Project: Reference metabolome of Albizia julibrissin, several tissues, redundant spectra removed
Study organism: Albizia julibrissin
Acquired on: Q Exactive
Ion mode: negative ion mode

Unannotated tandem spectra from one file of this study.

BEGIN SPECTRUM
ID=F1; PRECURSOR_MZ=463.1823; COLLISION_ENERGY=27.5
MZ, height
463.1821, 1.00
345.1555, 0.85
71.0126, 0.60
59.0126, 0.58
101.0233, 0.37
89.0232, 0.36
113.0234, 0.27
85.0282, 0.22
121.1013, 0.17
73.0282, 0.14
119.0340, 0.13
161.0448, 0.13
209.1181, 0.09
99.0076, 0.08
END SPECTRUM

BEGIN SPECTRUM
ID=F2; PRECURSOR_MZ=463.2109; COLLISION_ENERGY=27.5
MZ, height
152.9950, 1.00
78.9578, 0.59
463.2081, 0.15
96.9684, 0.07
96.9590, 0.05
300.0279, 0.05
285.0405, 0.04
171.0060, 0.04
END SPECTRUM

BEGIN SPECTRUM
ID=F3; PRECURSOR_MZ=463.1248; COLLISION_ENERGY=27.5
MZ, height
135.0441, 1.00
301.0713, 0.54
183.0291, 0.19
149.9948, 0.11
300.0276, 0.09
271.0246, 0.07
301.0371, 0.07
165.0185, 0.05
302.0746, 0.04
59.0125, 0.04
END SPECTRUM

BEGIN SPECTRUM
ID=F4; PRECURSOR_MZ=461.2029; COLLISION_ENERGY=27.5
MZ, height
59.0125, 1.00
401.1793, 0.40
71.0125, 0.36
239.1284, 0.34
89.0233, 0.32
139.0756, 0.29
85.0284, 0.28
191.1062, 0.23
168.0784, 0.19
161.0448, 0.18
101.0235, 0.16
113.0231, 0.12
73.0283, 0.11
271.0786, 0.11
END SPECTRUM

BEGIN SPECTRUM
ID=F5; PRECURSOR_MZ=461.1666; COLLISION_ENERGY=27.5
MZ, height
345.1555, 1.00
71.0126, 0.54
59.0126, 0.47
167.0342, 0.37
89.0232, 0.22
101.0233, 0.21
115.0027, 0.18
113.0232, 0.17
85.0284, 0.12
123.0444, 0.11
346.1581, 0.10
161.0446, 0.10
119.0339, 0.08
73.0282, 0.07
END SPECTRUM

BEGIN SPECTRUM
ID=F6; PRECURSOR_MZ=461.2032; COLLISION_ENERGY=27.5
MZ, height
59.0125, 1.00
89.0232, 0.91
71.0125, 0.71
119.0340, 0.44
101.0233, 0.38
113.0234, 0.28
401.1824, 0.17
221.1179, 0.16
179.0556, 0.15
85.0282, 0.13
161.0441, 0.11
175.0236, 0.10
143.0342, 0.10
87.0076, 0.09
END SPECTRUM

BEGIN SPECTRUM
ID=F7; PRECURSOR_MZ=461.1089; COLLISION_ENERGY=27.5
MZ, height
461.1107, 1.00
59.0125, 0.77
168.0056, 0.72
125.0235, 0.63
149.9950, 0.45
124.0157, 0.26
197.1176, 0.12
327.2181, 0.11
123.0078, 0.09
71.0126, 0.09
153.1278, 0.07
85.0284, 0.06
169.0128, 0.06
97.0283, 0.06
END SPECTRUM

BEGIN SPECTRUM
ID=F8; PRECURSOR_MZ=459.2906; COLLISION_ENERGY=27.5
MZ, height
163.1120, 1.00
459.2906, 0.79
107.0491, 0.29
283.1705, 0.24
295.1702, 0.13
164.1151, 0.05
END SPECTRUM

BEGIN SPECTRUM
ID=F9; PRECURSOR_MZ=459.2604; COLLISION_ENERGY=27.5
MZ, height
59.0125, 1.00
71.0126, 0.08
113.0234, 0.07
399.2395, 0.05
85.0283, 0.04
101.0234, 0.03
161.0450, 0.03
END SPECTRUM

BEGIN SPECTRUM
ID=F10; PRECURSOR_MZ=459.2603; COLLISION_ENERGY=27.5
MZ, height
59.0125, 1.00
71.0126, 0.08
101.0233, 0.05
89.0232, 0.03
END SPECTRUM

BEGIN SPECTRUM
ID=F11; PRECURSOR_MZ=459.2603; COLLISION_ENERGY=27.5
MZ, height
59.0126, 1.00
71.0126, 0.13
101.0233, 0.09
113.0235, 0.07
417.2502, 0.07
89.0232, 0.07
73.0282, 0.06
399.2393, 0.06
85.0282, 0.04
161.0448, 0.03
END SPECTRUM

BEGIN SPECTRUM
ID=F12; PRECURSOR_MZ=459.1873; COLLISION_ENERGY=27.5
MZ, height
59.0125, 1.00
139.0755, 0.08
71.0125, 0.05
END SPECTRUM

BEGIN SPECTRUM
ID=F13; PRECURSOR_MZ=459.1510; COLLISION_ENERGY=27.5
MZ, height
459.1511, 1.00
85.0283, 0.67
75.0075, 0.62
71.0126, 0.61
59.0125, 0.54
113.0234, 0.49
89.0232, 0.19
99.0076, 0.18
87.0077, 0.18
57.0333, 0.13
72.9918, 0.11
101.0232, 0.09
95.0126, 0.08
83.0125, 0.06
END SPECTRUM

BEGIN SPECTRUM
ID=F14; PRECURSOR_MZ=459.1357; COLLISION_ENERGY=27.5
MZ, height
117.0183, 1.00
73.0282, 0.46
116.9275, 0.10
128.0340, 0.10
118.0499, 0.08
99.0076, 0.07
71.0126, 0.07
89.0231, 0.06
59.0126, 0.06
341.1083, 0.05
101.0234, 0.04
74.0236, 0.04
113.0235, 0.03
118.0217, 0.03
END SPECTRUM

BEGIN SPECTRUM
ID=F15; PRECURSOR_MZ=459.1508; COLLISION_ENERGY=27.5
MZ, height
459.1516, 1.00
313.0353, 0.41
113.0233, 0.40
71.0126, 0.39
85.0283, 0.35
75.0075, 0.34
59.0125, 0.33
209.0813, 0.30
249.0617, 0.17
87.0073, 0.14
283.0261, 0.14
99.0076, 0.13
312.0275, 0.13
89.0232, 0.13
END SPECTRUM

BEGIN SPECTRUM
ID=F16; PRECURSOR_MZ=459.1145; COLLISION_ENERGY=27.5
MZ, height
267.0720, 1.00
249.0614, 0.64
71.0126, 0.43
113.0233, 0.38
85.0282, 0.35
209.0451, 0.35
59.0125, 0.27
75.0075, 0.23
121.0650, 0.14
99.0076, 0.13
87.0075, 0.12
150.0311, 0.11
89.0232, 0.10
72.9919, 0.10
END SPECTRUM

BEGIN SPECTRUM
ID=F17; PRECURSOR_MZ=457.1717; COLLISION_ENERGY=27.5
MZ, height
457.1723, 1.00
59.0125, 0.73
89.0232, 0.46
71.0126, 0.43
101.0233, 0.27
119.0341, 0.21
119.0491, 0.20
113.0234, 0.17
163.0392, 0.13
277.1082, 0.12
189.1277, 0.11
85.0283, 0.11
205.0499, 0.07
123.0805, 0.06
END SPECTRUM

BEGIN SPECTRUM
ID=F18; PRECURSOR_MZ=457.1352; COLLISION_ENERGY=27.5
MZ, height
119.0492, 1.00
457.1351, 0.25
71.0126, 0.12
59.0125, 0.11
75.0074, 0.11
113.0233, 0.10
85.0283, 0.09
99.0076, 0.06
120.0527, 0.04
87.0075, 0.04
END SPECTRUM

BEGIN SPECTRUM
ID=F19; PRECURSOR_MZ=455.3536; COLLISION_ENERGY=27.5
MZ, height
455.3534, 1.00
69.3146, 0.04
407.3313, 0.01
END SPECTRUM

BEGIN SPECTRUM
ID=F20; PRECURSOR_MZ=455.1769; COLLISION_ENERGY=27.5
MZ, height
455.1772, 1.00
85.0283, 0.39
75.0075, 0.37
113.0233, 0.34
71.0126, 0.30
59.0126, 0.15
87.0076, 0.11
99.0076, 0.11
147.0444, 0.10
101.0232, 0.09
72.9918, 0.06
57.0333, 0.06
95.0126, 0.05
83.0126, 0.05
END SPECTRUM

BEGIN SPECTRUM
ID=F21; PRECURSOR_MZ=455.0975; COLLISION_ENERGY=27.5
MZ, height
96.9684, 1.00
78.9578, 0.90
455.0970, 0.15
199.0008, 0.10
213.0164, 0.09
255.0883, 0.06
241.0730, 0.05
212.0826, 0.05
138.9792, 0.04
END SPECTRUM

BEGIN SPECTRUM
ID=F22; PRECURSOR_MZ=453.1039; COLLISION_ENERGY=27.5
MZ, height
85.0284, 1.00
59.0125, 0.89
113.0233, 0.82
71.0126, 0.81
75.0075, 0.71
173.0447, 0.42
233.0661, 0.34
99.0076, 0.29
101.0232, 0.27
87.0072, 0.24
89.0231, 0.20
73.0282, 0.19
57.0330, 0.17
95.0126, 0.15
END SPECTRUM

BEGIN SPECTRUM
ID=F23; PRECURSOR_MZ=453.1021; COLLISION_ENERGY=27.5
MZ, height
78.9578, 1.00
110.9842, 0.91
END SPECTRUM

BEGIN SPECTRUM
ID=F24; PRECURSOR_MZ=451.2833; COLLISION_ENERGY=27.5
MZ, height
283.2644, 1.00
451.2837, 0.23
78.9578, 0.16
167.0108, 0.15
110.9842, 0.09
284.2681, 0.08
END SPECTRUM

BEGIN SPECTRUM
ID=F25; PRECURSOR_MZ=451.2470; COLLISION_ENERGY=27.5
MZ, height
59.0125, 1.00
328.1509, 0.20
85.0285, 0.19
71.0126, 0.19
101.0228, 0.19
75.0075, 0.17
294.1319, 0.16
113.0236, 0.15
135.8700, 0.15
68.9018, 0.14
83.9738, 0.12
END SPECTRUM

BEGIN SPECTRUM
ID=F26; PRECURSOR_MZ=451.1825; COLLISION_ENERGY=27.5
MZ, height
451.1810, 1.00
249.0614, 0.70
59.0125, 0.50
171.1017, 0.46
71.0125, 0.30
85.0282, 0.30
113.0234, 0.27
134.0362, 0.23
433.1710, 0.23
149.0603, 0.23
75.0074, 0.21
201.1127, 0.18
183.1021, 0.17
73.0283, 0.17
END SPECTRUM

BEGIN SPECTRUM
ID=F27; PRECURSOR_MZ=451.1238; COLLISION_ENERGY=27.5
MZ, height
289.0719, 1.00
109.0284, 0.17
245.0816, 0.15
173.0714, 0.12
125.0233, 0.11
203.0707, 0.10
123.0442, 0.09
137.0235, 0.09
290.0753, 0.08
88.0393, 0.08
151.0393, 0.07
132.0291, 0.06
205.0501, 0.05
149.0235, 0.05
END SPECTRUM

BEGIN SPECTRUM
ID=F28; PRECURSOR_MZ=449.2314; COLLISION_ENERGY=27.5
MZ, height
152.9950, 1.00
78.9578, 0.70
161.0236, 0.21
449.2323, 0.19
135.0443, 0.07
96.9685, 0.06
133.0286, 0.04
171.0056, 0.03
END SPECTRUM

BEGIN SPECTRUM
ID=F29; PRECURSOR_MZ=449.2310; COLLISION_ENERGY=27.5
MZ, height
152.9950, 1.00
78.9578, 0.57
449.2298, 0.09
96.9685, 0.07
171.0055, 0.04
END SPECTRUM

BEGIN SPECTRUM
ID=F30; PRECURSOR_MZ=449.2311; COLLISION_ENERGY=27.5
MZ, height
152.9950, 1.00
78.9578, 0.52
449.2307, 0.10
96.9684, 0.06
171.0058, 0.04
END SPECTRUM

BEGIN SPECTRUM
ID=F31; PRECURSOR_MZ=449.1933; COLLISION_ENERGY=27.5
MZ, height
287.1402, 1.00
124.0758, 0.34
329.1507, 0.16
59.0126, 0.13
287.2226, 0.12
288.1436, 0.09
162.0553, 0.09
178.0503, 0.08
71.0126, 0.08
97.0157, 0.06
243.1505, 0.05
85.0282, 0.04
163.0633, 0.04
113.0234, 0.04
END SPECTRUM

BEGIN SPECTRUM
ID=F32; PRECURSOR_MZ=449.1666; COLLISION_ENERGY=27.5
MZ, height
59.0125, 1.00
449.1658, 0.48
316.0224, 0.40
249.0614, 0.38
267.0722, 0.20
113.0235, 0.20
199.0969, 0.19
85.0283, 0.18
71.0125, 0.17
271.0242, 0.17
317.0289, 0.14
287.0194, 0.10
87.0078, 0.09
75.0075, 0.08
END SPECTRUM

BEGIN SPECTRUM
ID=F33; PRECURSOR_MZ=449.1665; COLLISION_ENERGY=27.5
MZ, height
59.0125, 1.00
331.1399, 0.95
449.1659, 0.81
313.1294, 0.76
89.0232, 0.71
71.0126, 0.71
119.0855, 0.63
163.0755, 0.30
85.0283, 0.15
269.0454, 0.09
113.0233, 0.09
332.1431, 0.08
101.0232, 0.07
314.1342, 0.07
END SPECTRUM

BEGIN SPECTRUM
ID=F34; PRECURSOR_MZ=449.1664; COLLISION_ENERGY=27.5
MZ, height
249.0615, 1.00
449.1662, 0.78
113.0234, 0.44
431.1557, 0.43
59.0125, 0.41
69.0332, 0.35
71.0125, 0.35
85.0283, 0.35
75.0075, 0.30
125.0962, 0.19
199.0969, 0.18
99.0075, 0.18
57.0333, 0.16
169.0864, 0.15
END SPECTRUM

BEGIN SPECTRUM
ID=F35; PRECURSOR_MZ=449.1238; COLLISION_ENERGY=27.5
MZ, height
59.0125, 1.00
316.0227, 0.58
71.0126, 0.35
169.0248, 0.32
89.0232, 0.32
125.0345, 0.26
271.0249, 0.23
125.0232, 0.15
101.0231, 0.15
197.0205, 0.15
185.0199, 0.13
113.0233, 0.13
153.0294, 0.12
401.1251, 0.12
END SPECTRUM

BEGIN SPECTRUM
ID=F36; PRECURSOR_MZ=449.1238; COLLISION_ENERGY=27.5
MZ, height
59.0125, 1.00
316.0227, 0.58
71.0126, 0.35
169.0248, 0.32
89.0232, 0.32
125.0345, 0.26
271.0249, 0.23
125.0232, 0.15
101.0231, 0.15
197.0205, 0.15
185.0199, 0.13
113.0233, 0.13
153.0294, 0.12
401.1251, 0.12
END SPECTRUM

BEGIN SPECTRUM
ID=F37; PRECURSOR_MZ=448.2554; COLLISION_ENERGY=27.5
MZ, height
61.9871, 1.00
152.9951, 0.51
78.9578, 0.46
301.0316, 0.27
302.0381, 0.17
272.0293, 0.13
300.0273, 0.12
145.0286, 0.11
271.0253, 0.09
161.0232, 0.09
256.0338, 0.09
146.0319, 0.07
59.0126, 0.06
255.0287, 0.05
END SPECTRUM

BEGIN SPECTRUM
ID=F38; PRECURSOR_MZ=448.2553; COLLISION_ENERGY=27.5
MZ, height
152.9951, 1.00
78.9578, 0.58
61.9871, 0.14
96.9685, 0.06
301.0325, 0.05
171.0057, 0.04
302.0390, 0.04
272.0287, 0.04
END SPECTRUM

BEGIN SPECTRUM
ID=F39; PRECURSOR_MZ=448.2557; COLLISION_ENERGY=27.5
MZ, height
301.0322, 1.00
152.9948, 0.88
61.9870, 0.86
302.0378, 0.83
78.9577, 0.61
272.0285, 0.42
300.0262, 0.37
256.0322, 0.24
59.0124, 0.23
161.0240, 0.17
271.0251, 0.15
151.0025, 0.13
303.0406, 0.11
135.0439, 0.07
END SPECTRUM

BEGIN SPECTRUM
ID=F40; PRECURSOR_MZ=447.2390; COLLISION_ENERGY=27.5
MZ, height
161.0236, 1.00
447.2390, 0.55
135.0443, 0.29
300.0278, 0.25
133.0286, 0.22
301.0351, 0.19
271.0251, 0.14
179.0343, 0.10
285.2073, 0.10
255.0296, 0.07
134.0367, 0.07
151.0027, 0.05
152.9953, 0.04
162.0271, 0.03
END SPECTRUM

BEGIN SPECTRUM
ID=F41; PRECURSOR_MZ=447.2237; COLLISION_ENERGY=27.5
MZ, height
59.0125, 1.00
89.0232, 0.12
71.0126, 0.09
101.0233, 0.05
179.0553, 0.05
113.0232, 0.05
119.0340, 0.04
END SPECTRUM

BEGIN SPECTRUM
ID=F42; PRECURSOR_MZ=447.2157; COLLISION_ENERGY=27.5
MZ, height
152.9951, 1.00
78.9578, 0.65
300.0277, 0.09
447.2162, 0.09
301.0350, 0.07
96.9685, 0.07
271.0244, 0.05
171.0057, 0.04
255.0299, 0.03
END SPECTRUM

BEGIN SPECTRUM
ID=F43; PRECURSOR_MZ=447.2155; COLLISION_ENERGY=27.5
MZ, height
152.9950, 1.00
78.9578, 0.56
300.0274, 0.15
301.0351, 0.12
271.0248, 0.08
447.2149, 0.08
96.9685, 0.07
255.0301, 0.05
171.0057, 0.04
END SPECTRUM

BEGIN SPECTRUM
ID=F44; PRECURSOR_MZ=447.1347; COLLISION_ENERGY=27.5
MZ, height
447.1351, 1.00
78.9579, 0.51
149.0002, 0.22
152.9950, 0.07
300.0275, 0.04
96.9684, 0.03
301.0354, 0.03
179.0110, 0.03
431.1038, 0.03
205.1598, 0.02
271.0250, 0.02
158.9242, 0.02
END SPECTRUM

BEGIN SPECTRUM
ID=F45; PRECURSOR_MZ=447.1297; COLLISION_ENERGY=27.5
MZ, height
243.0661, 1.00
108.0206, 0.21
152.0107, 0.18
300.0276, 0.18
301.0352, 0.16
91.0178, 0.15
135.0078, 0.15
137.0235, 0.13
271.0249, 0.11
244.0694, 0.08
255.0298, 0.07
123.0078, 0.05
109.0286, 0.05
93.0334, 0.04
END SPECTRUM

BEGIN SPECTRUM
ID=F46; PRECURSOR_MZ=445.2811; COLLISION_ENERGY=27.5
MZ, height
59.0126, 1.00
311.2229, 0.08
END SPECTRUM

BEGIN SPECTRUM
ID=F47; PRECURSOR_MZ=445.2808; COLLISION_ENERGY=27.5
MZ, height
59.0125, 1.00
311.2229, 0.15
END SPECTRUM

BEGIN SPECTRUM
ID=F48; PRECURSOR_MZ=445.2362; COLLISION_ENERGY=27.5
MZ, height
277.2173, 1.00
78.9578, 0.18
167.0107, 0.14
110.9842, 0.12
445.2361, 0.12
278.2209, 0.10
185.0215, 0.03
END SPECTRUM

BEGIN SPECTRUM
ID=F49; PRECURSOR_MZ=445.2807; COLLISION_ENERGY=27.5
MZ, height
59.0125, 1.00
311.2230, 0.26
293.2121, 0.21
69.9356, 0.05
END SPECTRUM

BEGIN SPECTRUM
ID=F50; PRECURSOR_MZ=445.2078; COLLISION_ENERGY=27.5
MZ, height
59.0125, 1.00
205.1229, 0.41
179.1070, 0.38
89.0232, 0.20
71.0126, 0.20
101.0233, 0.11
161.0448, 0.11
209.1177, 0.09
113.0233, 0.08
137.0235, 0.07
119.0339, 0.07
223.1337, 0.06
179.0557, 0.05
72.9919, 0.05
END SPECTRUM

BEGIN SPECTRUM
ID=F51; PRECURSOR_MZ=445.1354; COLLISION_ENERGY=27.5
MZ, height
445.1351, 1.00
85.0283, 0.33
113.0234, 0.32
75.0075, 0.29
71.0126, 0.27
59.0126, 0.15
99.0076, 0.11
87.0075, 0.10
101.0234, 0.07
57.0333, 0.05
73.0282, 0.05
72.9918, 0.04
83.0126, 0.04
95.0127, 0.04
END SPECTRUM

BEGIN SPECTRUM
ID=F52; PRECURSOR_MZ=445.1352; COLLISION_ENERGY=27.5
MZ, height
445.1352, 1.00
75.0075, 0.56
85.0284, 0.51
71.0126, 0.45
113.0234, 0.43
59.0126, 0.20
99.0077, 0.15
87.0073, 0.14
103.0028, 0.11
101.0234, 0.10
57.0331, 0.08
73.0282, 0.08
104.0340, 0.07
72.9919, 0.06
END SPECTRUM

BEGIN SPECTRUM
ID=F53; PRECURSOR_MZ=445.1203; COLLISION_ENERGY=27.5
MZ, height
103.0026, 1.00
75.0076, 0.81
341.1089, 0.11
59.0126, 0.10
71.0126, 0.06
89.0233, 0.05
69.9782, 0.04
113.0235, 0.04
104.0344, 0.04
179.0560, 0.04
101.0234, 0.03
128.0344, 0.03
END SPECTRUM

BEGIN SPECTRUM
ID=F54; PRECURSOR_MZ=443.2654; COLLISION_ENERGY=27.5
MZ, height
59.0125, 1.00
309.2082, 0.04
END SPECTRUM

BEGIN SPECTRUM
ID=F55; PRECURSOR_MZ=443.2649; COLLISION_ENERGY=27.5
MZ, height
59.0126, 1.00
209.1180, 0.04
END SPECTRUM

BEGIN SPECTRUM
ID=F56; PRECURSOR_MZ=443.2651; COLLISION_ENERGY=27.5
MZ, height
59.0126, 1.00
309.2077, 0.06
291.1979, 0.03
END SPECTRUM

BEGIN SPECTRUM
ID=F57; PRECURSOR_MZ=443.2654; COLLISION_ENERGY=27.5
MZ, height
59.0126, 1.00
309.2079, 0.08
197.1176, 0.04
291.1985, 0.03
END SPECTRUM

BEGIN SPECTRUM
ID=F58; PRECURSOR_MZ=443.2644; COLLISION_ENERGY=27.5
MZ, height
59.0125, 1.00
END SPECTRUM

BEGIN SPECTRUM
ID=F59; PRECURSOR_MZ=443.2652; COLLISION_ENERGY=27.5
MZ, height
59.0126, 1.00
309.2080, 0.09
291.1971, 0.05
END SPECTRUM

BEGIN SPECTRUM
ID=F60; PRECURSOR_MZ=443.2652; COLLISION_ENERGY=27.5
MZ, height
59.0126, 1.00
309.2074, 0.15
291.1971, 0.12
END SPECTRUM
